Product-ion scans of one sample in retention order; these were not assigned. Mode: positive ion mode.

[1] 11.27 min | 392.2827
Mass,INTENSITY
96.109,193
121.101,213
149.023,266
150.024,283
161.027,193
163.148,178
177.122,148
184.174,195
227.024,227
229.037,155
229.091,335
242.183,200
308.101,157
348.310,187
363.081,165
375.301,275
376.306,174
390.296,1000

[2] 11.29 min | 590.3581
Mass,INTENSITY
121.063,215
133.086,702
144.077,166
163.117,175
166.086,197
175.098,250
177.112,372
188.104,151
209.116,173
221.139,238
247.203,555
273.221,238
291.232,515
350.305,156
407.205,213
451.228,238
587.548,1000
588.548,668

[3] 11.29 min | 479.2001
Mass,INTENSITY
121.066,43
123.115,136
141.014,197
161.090,54
225.041,86
263.125,1000
264.129,260
265.126,87
299.066,75
310.127,661
311.122,119
313.245,42
385.236,398
386.235,168
432.235,285
433.234,129
434.200,115
477.349,55

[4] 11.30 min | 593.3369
Mass,INTENSITY
121.066,590
133.084,752
144.078,377
165.090,325
177.114,534
188.100,270
221.139,263
247.204,1000
283.171,277
291.231,539
310.310,549
311.310,285
327.337,377
333.272,263
350.305,334
407.204,388
451.227,619
495.251,241

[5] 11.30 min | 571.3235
Mass,INTENSITY
121.066,333
133.084,769
144.074,142
165.089,278
166.088,217
177.113,857
188.101,198
209.114,155
221.138,304
247.205,1000
248.208,140
283.175,172
291.232,779
407.203,416
408.201,173
451.229,367
452.231,201
495.260,267

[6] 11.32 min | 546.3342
Mass,INTENSITY
121.063,499
124.079,176
133.085,837
147.079,297
149.093,163
165.089,293
175.097,246
177.112,380
209.117,170
221.138,195
247.205,1000
269.207,824
270.212,192
283.173,284
291.229,832
407.204,358
451.230,305
495.262,400

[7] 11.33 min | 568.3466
Mass,INTENSITY
121.063,270
133.086,880
177.111,641
247.205,836
281.292,252
282.279,933
283.284,265
291.230,914
299.303,574
300.303,211
301.140,256
309.326,283
310.309,1000
311.309,326
327.338,529
328.344,201
451.231,427
565.564,420

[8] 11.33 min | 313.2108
Mass,INTENSITY
95.050,716
95.085,507
109.089,577
115.002,507
121.101,552
123.080,696
177.138,562
205.158,612
208.179,428
219.189,1000
221.194,517
240.161,507
241.136,458
273.141,507
274.185,701
278.283,507
279.228,801
280.231,796

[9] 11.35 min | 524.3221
Mass,INTENSITY
121.064,594
133.086,560
147.082,256
163.109,213
165.092,465
177.114,497
209.115,334
221.139,162
239.146,143
247.206,812
248.211,128
273.217,172
283.175,202
291.230,1000
292.232,203
407.205,316
451.234,219
495.256,551

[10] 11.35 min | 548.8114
Mass,INTENSITY
121.063,203
123.079,123
133.086,768
147.078,222
149.096,134
166.090,236
177.111,622
188.104,130
193.119,143
209.115,275
221.138,121
247.205,528
269.209,1000
270.206,187
291.229,378
451.228,362
495.259,157
546.476,199

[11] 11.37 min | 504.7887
Mass,INTENSITY
121.065,770
124.077,195
133.084,484
135.082,178
147.078,258
165.088,672
177.110,1000
209.116,255
247.204,759
248.210,201
277.137,261
283.169,173
291.231,608
407.203,527
451.224,374
461.271,271
462.265,219
495.247,542

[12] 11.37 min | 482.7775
Mass,INTENSITY
121.062,906
122.071,242
133.085,534
147.077,284
165.089,502
177.110,540
209.115,222
223.063,347
225.043,359
247.203,1000
248.202,282
287.140,247
291.232,875
299.061,387
309.194,207
407.202,556
451.227,685
481.276,250

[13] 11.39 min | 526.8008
Mass,INTENSITY
121.067,997
133.084,1000
146.093,328
169.082,346
177.114,938
203.137,366
210.125,340
231.203,311
247.205,478
248.212,730
273.216,317
291.235,314
301.123,308
363.168,519
381.287,425
447.811,311
451.229,437
525.261,337

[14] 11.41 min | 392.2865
Mass,INTENSITY
139.078,76
140.953,64
149.036,73
222.162,78
225.040,73
229.103,67
236.160,1000
237.163,92
248.127,71
250.175,588
251.167,141
264.196,80
335.157,70
346.160,65
347.182,64
348.229,67
375.286,74
390.297,233

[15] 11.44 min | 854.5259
Mass,INTENSITY
121.064,247
131.071,252
133.085,1000
149.096,97
165.090,149
167.104,110
175.094,110
177.112,513
209.114,132
211.130,211
247.204,709
261.224,104
273.209,98
291.231,951
292.236,204
335.248,132
837.561,239
838.566,159

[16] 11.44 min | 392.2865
Mass,INTENSITY
122.000,111
124.125,121
131.011,119
135.083,133
137.094,109
149.022,125
180.100,126
221.123,109
225.040,152
236.163,1000
250.178,754
251.180,176
258.081,118
285.254,147
321.133,111
367.258,117
375.291,163
390.278,138

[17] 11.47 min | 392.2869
Mass,INTENSITY
139.100,451
145.103,416
155.064,411
156.133,398
175.145,624
196.005,363
228.126,332
236.166,704
250.176,996
251.174,553
256.133,341
263.125,540
264.187,456
275.083,358
332.190,394
335.209,376
374.234,381
390.298,1000

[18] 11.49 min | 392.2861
Mass,INTENSITY
114.061,130
153.041,111
166.082,99
176.064,110
177.077,75
187.152,87
193.189,92
206.204,83
223.134,87
233.105,87
237.160,95
250.174,215
251.055,82
262.082,79
264.187,114
319.188,106
375.296,131
390.294,1000

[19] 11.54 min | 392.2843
Mass,INTENSITY
135.034,62
150.090,61
162.123,65
165.053,53
176.135,54
185.071,112
193.034,55
226.043,62
236.163,166
237.168,73
250.170,58
253.033,53
277.075,53
333.243,59
335.277,61
375.278,58
390.234,80
390.297,1000

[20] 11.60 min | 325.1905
Mass,INTENSITY
109.100,636
111.022,972
135.112,791
137.056,964
137.130,854
151.115,655
153.123,673
181.150,646
234.081,909
235.130,664
236.169,764
265.073,782
267.201,818
275.212,673
280.123,918
282.179,618
323.203,854
323.233,1000

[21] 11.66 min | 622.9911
Mass,INTENSITY
248.977,71
269.935,62
285.953,76
287.947,102
321.246,57
331.954,122
351.959,98
373.967,79
393.966,233
413.983,204
415.973,198
455.986,252
457.983,75
475.992,209
477.987,423
540.006,1000
541.015,93
558.016,310

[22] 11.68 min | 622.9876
Mass,INTENSITY
269.944,68
289.951,70
291.934,76
331.953,119
352.947,76
393.918,77
393.973,310
413.977,126
415.971,185
455.991,240
456.979,73
475.990,233
477.987,394
540.003,1000
540.996,75
541.041,82
557.953,92
558.009,392

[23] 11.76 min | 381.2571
Mass,INTENSITY
109.100,189
121.099,320
126.092,255
157.132,372
178.088,338
178.920,180
234.114,581
236.126,226
251.044,440
279.167,174
291.171,854
318.215,176
335.296,204
336.228,1000
337.229,443
351.232,244
379.269,244
379.322,177

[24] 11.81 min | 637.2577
Mass,INTENSITY
147.117,119
239.053,57
323.126,177
335.220,64
337.022,277
338.022,67
356.226,56
361.275,98
392.314,58
393.086,558
469.119,112
525.181,377
526.182,92
581.242,1000
582.248,318
583.247,90
634.457,61
635.495,269

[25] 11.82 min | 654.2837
Mass,INTENSITY
147.118,77
267.124,102
323.121,172
324.126,98
337.022,121
378.294,428
379.296,92
393.090,187
525.179,276
526.184,82
581.240,1000
582.247,293
637.308,709
638.306,196
639.323,73
651.445,138
651.511,72
652.457,65

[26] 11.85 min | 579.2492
Mass,INTENSITY
109.104,39
119.087,180
120.090,92
171.006,94
172.019,38
179.070,38
189.017,127
282.271,46
301.141,1000
302.139,184
303.068,44
319.145,68
323.123,75
427.236,42
517.285,44
575.402,40
576.416,77
577.421,58

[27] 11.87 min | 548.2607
Mass,INTENSITY
111.042,22
117.070,31
119.086,1000
120.088,138
133.066,128
135.080,57
153.102,21
157.100,36
161.096,20
177.093,36
181.080,23
235.150,24
236.154,22
243.098,21
263.127,352
264.134,50
411.172,20
532.270,21

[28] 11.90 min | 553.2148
Mass,INTENSITY
119.083,143
201.106,132
223.065,430
225.042,456
264.193,367
282.273,169
285.016,198
299.060,376
355.070,726
356.066,312
371.101,171
417.299,131
419.182,193
494.560,168
550.622,652
551.270,203
551.379,1000
551.630,211

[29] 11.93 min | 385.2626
Mass,INTENSITY
95.080,449
109.099,573
119.083,671
121.099,608
123.042,509
123.119,898
131.086,456
149.131,506
151.147,537
173.132,1000
184.031,442
189.166,555
206.198,576
207.175,519
333.281,551
347.301,477
348.294,576
366.305,506

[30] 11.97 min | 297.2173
Mass,INTENSITY
111.045,673
125.060,740
158.093,547
159.092,560
179.066,960
212.208,493
221.194,480
225.046,547
231.103,780
237.155,480
237.223,560
250.160,733
252.118,1000
268.180,560
278.049,633
282.050,493
283.085,520
286.043,640

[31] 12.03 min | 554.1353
Mass,INTENSITY
223.063,900
224.063,162
225.042,800
226.044,159
266.998,141
268.977,94
281.052,169
285.009,505
286.009,138
299.061,891
300.060,258
301.056,114
303.020,175
355.070,1000
356.069,288
357.065,188
371.099,147
373.082,101

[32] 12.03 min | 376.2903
Mass,INTENSITY
105.068,217
135.115,205
143.052,405
147.119,254
150.066,202
151.108,351
179.114,345
180.078,265
199.144,242
204.113,345
213.205,259
215.142,231
257.092,265
271.213,217
332.286,308
358.267,217
359.223,239
374.305,1000

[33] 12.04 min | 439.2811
Mass,INTENSITY
133.083,115
136.077,69
150.091,74
178.117,127
192.130,64
210.185,69
236.170,116
250.178,94
278.212,150
280.188,259
376.319,1000
377.322,298
403.263,84
419.360,77
420.369,66
421.364,82
437.198,90
437.372,102

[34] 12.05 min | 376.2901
Mass,INTENSITY
96.997,178
123.025,142
123.045,160
123.082,235
137.090,155
150.131,199
160.109,167
165.091,128
173.099,113
174.065,108
234.148,134
250.222,122
282.282,137
319.146,119
335.183,163
342.168,137
374.211,139
374.300,1000

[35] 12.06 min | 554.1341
Mass,INTENSITY
223.062,1000
224.063,120
225.043,791
226.044,192
266.999,146
281.047,160
283.026,93
285.008,612
286.013,131
287.009,97
299.060,817
300.059,199
301.056,116
355.070,794
356.071,229
357.065,219
371.099,145
376.323,129

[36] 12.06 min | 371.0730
Mass,INTENSITY
95.086,751
121.103,508
149.129,1000
151.071,514
155.107,508
156.136,536
170.119,652
175.145,585
177.164,520
179.141,558
192.979,536
223.163,530
267.005,486
289.285,641
292.255,625
299.059,619
368.416,939
369.423,724

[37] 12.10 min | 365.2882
Mass,INTENSITY
107.085,34
140.142,47
166.121,51
180.136,31
194.155,47
194.190,75
208.166,96
222.184,102
223.187,41
264.229,77
302.281,48
303.290,31
320.294,1000
321.297,193
322.301,37
348.288,634
349.290,85
350.303,34

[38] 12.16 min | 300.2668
Mass,INTENSITY
95.081,131
97.094,61
99.116,57
109.102,81
123.115,178
133.089,65
135.112,56
136.092,55
137.142,79
149.022,57
163.145,59
168.024,67
170.054,99
207.140,60
209.114,75
282.276,1000
283.263,511
284.266,172

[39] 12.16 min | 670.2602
Mass,INTENSITY
99.026,92
273.034,45
329.093,106
353.006,56
374.296,62
376.320,47
385.157,47
409.064,281
485.092,59
541.157,396
542.159,108
543.157,73
597.219,846
598.222,348
599.221,102
653.282,1000
654.287,368
655.282,127

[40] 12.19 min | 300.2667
Mass,INTENSITY
95.086,171
97.100,56
97.126,54
105.072,54
109.100,78
115.074,45
123.121,89
141.069,38
151.032,46
169.121,40
172.069,40
242.250,55
243.135,41
282.279,1000
283.265,654
284.267,118
284.310,48
298.283,52

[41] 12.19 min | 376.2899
Mass,INTENSITY
121.059,16
137.130,18
148.116,18
149.090,19
157.099,21
167.113,27
205.094,18
227.031,22
232.080,17
277.142,19
289.125,20
317.173,17
319.188,24
331.260,25
349.234,20
357.256,21
358.343,20
374.301,1000

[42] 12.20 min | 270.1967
Mass,INTENSITY
95.087,32
98.061,100
112.077,35
126.093,51
140.107,165
155.092,38
167.070,54
167.120,141
168.101,552
169.085,54
179.119,50
207.147,227
208.152,44
210.109,56
214.075,34
224.128,71
225.159,1000
226.162,256

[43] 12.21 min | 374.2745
Mass,INTENSITY
105.035,431
110.110,329
122.059,581
143.072,346
145.107,611
150.131,410
157.140,350
163.146,312
173.128,308
206.126,590
228.998,573
230.002,376
247.006,1000
277.174,393
304.998,308
312.182,692
336.283,423
372.288,978

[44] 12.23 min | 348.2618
Mass,INTENSITY
97.102,824
107.088,963
109.075,888
123.079,731
134.058,870
165.131,963
205.154,981
221.134,1000
226.097,953
235.132,981
289.135,963
300.116,759
302.185,907
303.269,963
304.318,703
323.039,824
329.240,944
333.284,685

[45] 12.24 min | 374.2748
Mass,INTENSITY
109.097,713
123.083,1000
137.091,818
155.062,888
165.053,835
203.150,731
215.140,679
220.112,844
228.082,818
229.012,878
261.026,792
267.992,739
280.295,757
282.172,800
305.171,696
317.199,844
317.230,766
372.285,957

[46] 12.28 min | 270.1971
Mass,INTENSITY
98.063,68
111.084,45
126.090,43
136.111,67
140.106,109
167.117,222
168.102,508
169.106,99
179.117,50
207.149,119
208.162,55
212.124,43
224.126,76
225.127,40
225.160,1000
226.160,273
228.232,63
237.181,46

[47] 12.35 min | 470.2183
Mass,INTENSITY
120.088,44
121.061,60
143.125,41
167.144,37
179.066,62
183.018,35
184.068,41
190.970,34
215.075,39
221.125,41
376.315,1000
377.318,235
378.316,34
412.301,86
414.304,55
423.172,37
467.223,44
468.459,51

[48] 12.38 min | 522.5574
Mass,INTENSITY
114.088,473
123.117,216
127.074,251
177.084,236
180.085,262
209.191,239
236.127,222
250.188,219
270.320,1000
271.318,262
298.141,242
351.191,291
407.214,349
421.303,216
434.083,228
451.271,225
501.337,256
520.362,360

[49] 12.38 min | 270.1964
Mass,INTENSITY
98.060,107
126.093,82
140.107,216
167.074,94
167.118,115
167.146,60
168.102,453
169.066,52
169.084,73
169.104,60
179.118,49
207.149,185
224.132,58
225.159,1000
226.143,263
226.159,289
227.146,46
230.137,55

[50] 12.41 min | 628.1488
Mass,INTENSITY
167.057,157
223.064,610
224.062,107
225.039,381
285.008,455
286.008,141
299.061,796
300.065,106
301.061,107
303.018,191
355.070,1000
356.066,332
357.068,197
359.027,394
360.027,136
371.102,187
372.102,126
559.511,115

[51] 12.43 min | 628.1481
Mass,INTENSITY
167.055,114
223.063,633
225.044,300
267.000,92
268.979,90
281.054,114
285.009,418
299.062,593
300.062,129
303.020,125
355.068,1000
356.070,277
357.069,168
359.028,287
360.027,117
371.100,155
373.083,101
429.087,95

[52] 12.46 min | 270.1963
Mass,INTENSITY
95.087,42
98.059,119
110.098,36
111.077,60
121.067,40
124.112,41
126.089,83
140.106,149
167.117,54
168.101,259
169.082,55
169.104,84
179.117,50
181.133,52
207.147,110
224.129,47
225.158,1000
226.144,291

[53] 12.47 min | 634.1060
Mass,INTENSITY
167.054,345
224.063,441
225.060,330
226.058,287
227.038,679
287.004,441
299.064,379
300.063,458
301.052,364
302.058,275
355.073,608
357.072,752
358.066,1000
359.055,297
360.049,273
361.028,296
376.321,720
377.314,381

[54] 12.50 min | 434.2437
Mass,INTENSITY
103.124,58
109.066,53
194.121,38
197.074,51
222.148,38
369.177,42
373.232,51
375.318,77
376.319,1000
377.319,190
378.325,85
379.325,45
388.318,44
389.186,62
397.263,44
399.279,65
431.357,61
434.250,104

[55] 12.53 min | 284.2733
Mass,INTENSITY
102.085,57
117.055,60
137.062,55
144.136,96
150.131,57
151.126,61
157.079,73
161.096,83
168.095,80
169.098,54
184.089,56
223.208,73
225.155,184
226.149,58
228.230,1000
229.239,126
238.143,75
241.153,59

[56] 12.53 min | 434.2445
Mass,INTENSITY
97.065,69
109.072,50
121.061,89
137.070,49
139.075,89
139.111,70
166.120,55
169.134,56
221.170,60
222.153,54
267.166,51
293.953,78
375.326,48
376.317,1000
377.322,181
397.276,76
399.283,152
434.246,91

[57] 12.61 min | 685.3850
Mass,INTENSITY
122.027,632
175.129,699
209.079,712
224.096,736
253.104,705
293.093,619
313.224,528
323.151,589
325.268,1000
385.291,724
448.374,528
476.333,589
553.347,816
553.398,534
560.509,595
591.276,785
609.390,571
609.435,877

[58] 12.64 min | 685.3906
Mass,INTENSITY
224.057,510
237.114,484
239.089,629
277.208,521
307.104,944
311.141,495
339.165,490
343.226,495
352.201,598
483.305,464
485.290,516
496.273,1000
552.339,902
553.333,593
592.285,650
665.461,660
683.328,763
683.425,577

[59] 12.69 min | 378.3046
Mass,INTENSITY
109.105,179
112.073,238
124.089,146
129.091,170
139.107,136
148.079,142
149.025,199
157.138,156
225.160,274
234.110,280
263.176,227
279.164,268
291.130,152
291.174,537
306.212,164
335.194,206
336.229,1000
376.316,664

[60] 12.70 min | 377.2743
Mass,INTENSITY
97.063,725
99.042,708
127.108,792
157.102,691
163.925,591
172.035,591
201.041,800
213.120,833
229.104,608
233.201,992
235.129,708
240.179,708
263.164,741
288.285,641
291.171,625
320.191,792
334.211,783
375.314,1000

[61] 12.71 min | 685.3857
Mass,INTENSITY
189.162,391
209.078,473
223.064,343
226.053,347
226.188,337
239.092,432
384.152,326
496.273,463
497.285,908
552.336,633
587.356,350
592.297,486
608.395,1000
609.392,551
682.276,915
682.485,405
683.302,456
683.626,361

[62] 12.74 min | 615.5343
Mass,INTENSITY
123.040,328
166.084,193
179.067,225
182.048,1000
197.072,273
209.081,281
266.110,390
266.173,633
363.165,219
374.299,920
375.296,230
379.145,242
533.369,208
559.512,819
613.363,240
613.413,369
613.498,260
613.554,455

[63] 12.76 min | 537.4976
Mass,INTENSITY
121.061,14
163.074,18
181.087,16
209.078,19
254.245,49
281.291,129
282.275,1000
283.023,19
283.278,209
284.279,16
293.131,15
299.063,17
299.302,108
300.307,54
310.308,63
311.310,25
461.269,16
535.365,19

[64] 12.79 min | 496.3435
Mass,INTENSITY
135.111,140
188.034,146
198.152,178
207.088,189
209.081,146
209.113,158
229.005,143
237.119,148
264.134,148
269.138,138
309.102,188
367.164,163
376.315,536
389.166,153
478.401,171
479.356,252
494.515,288
494.565,1000

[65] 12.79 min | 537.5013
Mass,INTENSITY
97.067,36
116.993,20
131.010,21
147.115,21
177.098,22
254.246,103
281.291,148
282.276,1000
283.280,219
299.302,166
300.304,28
307.171,23
309.316,22
310.304,55
333.121,25
485.299,23
535.294,25
535.335,27

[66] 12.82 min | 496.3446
Mass,INTENSITY
127.077,240
153.061,178
181.080,226
193.124,166
207.019,172
209.155,174
212.121,199
228.021,195
237.105,250
248.096,168
258.090,224
282.277,213
376.323,203
377.313,267
429.273,190
452.371,182
494.476,172
494.568,1000

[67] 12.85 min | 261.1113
Mass,INTENSITY
125.003,486
140.105,630
150.100,594
164.121,645
167.076,558
177.129,1000
179.127,645
193.122,493
201.106,739
205.169,587
243.053,522
243.139,645

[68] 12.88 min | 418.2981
Mass,INTENSITY
97.098,60
111.081,73
179.079,69
184.039,68
255.121,70
263.148,71
291.172,439
293.183,64
330.201,64
336.229,505
337.226,75
358.306,551
359.309,154
373.325,65
381.287,1000
382.286,149
383.287,68
385.343,69

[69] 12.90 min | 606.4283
Mass,INTENSITY
123.044,222
190.840,157
193.084,147
197.057,148
252.159,582
253.161,225
293.133,163
327.231,1000
328.235,162
346.279,484
363.294,156
376.320,819
377.319,250
603.420,187
603.522,188
604.394,154
604.451,237
604.495,151

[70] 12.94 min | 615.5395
Mass,INTENSITY
109.110,661
125.024,793
167.062,972
191.069,774
197.076,642
197.117,840
255.146,755
283.140,868
295.145,802
422.156,642
516.337,632
560.364,689
567.215,670
600.398,783
609.057,632
613.340,661
613.416,1000

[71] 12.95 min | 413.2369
Mass,INTENSITY
101.071,19
166.053,19
171.007,77
174.098,22
183.118,20
189.016,326
190.018,24
195.097,27
207.093,27
211.133,25
223.096,23
301.095,19
301.141,1000
301.191,23
302.144,130
319.156,37
355.284,23
411.324,20

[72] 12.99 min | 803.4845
Mass,INTENSITY
189.014,29
301.137,101
302.142,18
413.263,1000
414.267,271
415.269,29
431.274,16

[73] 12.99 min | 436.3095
Mass,INTENSITY
149.021,1000
150.028,94
151.111,69
153.092,84
165.095,93
182.112,83
209.075,70
215.039,68
222.152,116
249.109,68
296.146,70
307.155,67
384.244,63
390.229,82
399.274,89
433.286,72
434.248,72
434.340,72

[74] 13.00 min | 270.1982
Mass,INTENSITY
98.054,62
123.088,36
136.051,35
140.105,273
141.111,28
150.070,41
150.088,32
167.119,217
168.101,590
169.084,103
170.082,35
179.115,73
207.148,325
209.102,34
224.129,57
225.159,1000
226.160,229
230.150,42

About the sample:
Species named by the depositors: Colostethus panamansis
Mass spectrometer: maXis
Sample: medium: R2A broth; setting: dorsal skin; extract: ethyl acetate
Dataset: 3D molecular cartography of the Panamanian rocket frog Colostethus panamansis (Dendrobatidae)
Keywords: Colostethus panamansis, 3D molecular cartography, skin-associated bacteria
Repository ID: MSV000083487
